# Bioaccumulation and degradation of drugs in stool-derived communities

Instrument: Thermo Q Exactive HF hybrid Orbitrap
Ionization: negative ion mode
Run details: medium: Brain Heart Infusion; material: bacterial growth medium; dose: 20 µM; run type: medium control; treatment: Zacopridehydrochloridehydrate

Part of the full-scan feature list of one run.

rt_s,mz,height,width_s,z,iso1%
168,278.088,1.9e5,2,-,-
168,381.153,1.4e5,2,-,-
168,292.167,1.5e6,2,-,-
168,499.252,1.5e6,2,1,23
168,74.024,1.4e6,2,-,-
168,373.173,1.4e6,3,1,14
168,392.114,1.2e6,2,-,-
168,290.136,1.0e6,2,-,-
168,253.131,1.0e6,2,-,-
168,304.151,9.2e5,2,-,-
168,429.199,7.0e5,2,-,-
168,180.981,6.8e5,2,-,-
168,72.008,6.4e5,3,-,-
168,182.996,3.9e5,3,-,-
168,549.088,3.8e5,2,-,-
168,396.208,3.7e5,4,-,-
168,445.194,3.7e5,9,-,-
168,295.094,3.5e5,2,-,-
168,180.077,3.4e5,2,-,-
168,369.043,3.0e5,2,-,-
168,303.083,2.9e5,2,-,-
168,474.221,2.7e5,3,-,-
168,518.247,2.2e5,1,-,-
168,404.168,1.6e5,3,-,-
169,403.149,1.4e6,2,-,-
169,546.735,8.2e5,2,-,-
169,586.285,7.4e5,2,-,-
169,389.168,7.0e5,4,-,-
169,238.987,6.2e5,3,-,-
169,246.110,6.1e5,4,-,-
169,604.247,5.9e5,2,1,29
169,205.035,5.6e5,6,-,-
169,191.036,5.6e5,5,-,-
169,399.054,4.6e5,2,-,-
169,325.053,4.5e5,2,-,-
169,365.157,4.1e5,4,-,-
169,132.042,3.6e5,2,-,-
169,211.001,3.2e5,3,-,-
169,194.027,2.8e5,3,-,-
169,658.306,2.8e5,2,-,-
169,335.146,2.4e5,3,-,-
169,232.932,2.4e5,5,-,-
169,261.109,1.6e5,6,-,-
169,245.971,1.6e6,2,-,-
169,114.019,1.6e6,3,-,-
169,129.019,7.0e5,3,-,-
169,195.991,6.7e5,2,-,-
169,297.086,5.4e5,2,-,-
169,279.018,4.8e5,2,-,-
169,201.981,4.8e5,2,-,-
169,95.024,4.3e5,3,-,-
169,629.309,3.9e5,2,1,54
169,419.131,3.9e5,2,-,-
169,502.215,3.9e5,4,-,-
169,132.923,2.7e5,5,-,-
169,261.073,2.4e5,3,-,-
169,529.263,2.4e5,2,-,-
169,286.974,1.7e5,2,-,-
169,387.237,1.7e5,4,-,-
169,220.082,1.2e6,2,-,-
169,147.042,1.2e6,2,-,-
169,280.104,1.2e6,4,1,13
169,138.984,1.1e6,2,-,-
169,374.168,1.0e6,2,-,-
169,293.099,7.8e5,2,-,-
169,183.970,7.7e5,2,-,-
169,315.081,7.1e5,3,-,-
169,383.114,5.3e5,2,-,-
169,145.551,5.1e5,2,-,-
169,393.994,4.9e5,2,-,-
169,88.987,4.9e5,4,-,-
169,146.542,4.5e5,2,-,-
169,345.050,3.5e5,2,-,-
169,94.994,2.7e5,2,-,-
169,546.243,2.1e5,4,-,-
169,71.013,2.1e5,4,-,-
169,446.168,2.0e5,2,-,-
169,357.226,2.0e5,5,-,-
169,104.933,1.5e5,4,-,-
170,417.163,1.0e6,2,-,-
170,258.110,4.5e5,3,-,-
170,253.013,4.3e5,2,-,-
170,345.142,4.1e5,5,-,-
170,289.068,3.7e5,3,-,-
170,443.080,3.4e5,2,-,-
170,676.308,3.4e5,2,-,-
170,459.137,2.4e5,2,-,-
170,365.120,1.7e5,2,-,-
170,532.227,1.6e5,4,-,-
170,174.088,1.4e6,2,-,-
170,131.082,6.4e5,2,-,-
170,343.210,6.4e5,3,-,-
170,193.035,6.3e5,5,-,-
170,456.211,5.9e5,2,1,26
170,361.102,5.2e5,2,-,-
170,602.196,3.5e5,2,-,-
170,416.179,2.3e5,3,-,-
170,474.185,2.2e5,3,-,-
170,190.280,2.2e5,5,-,-
170,299.136,1.5e5,2,-,-
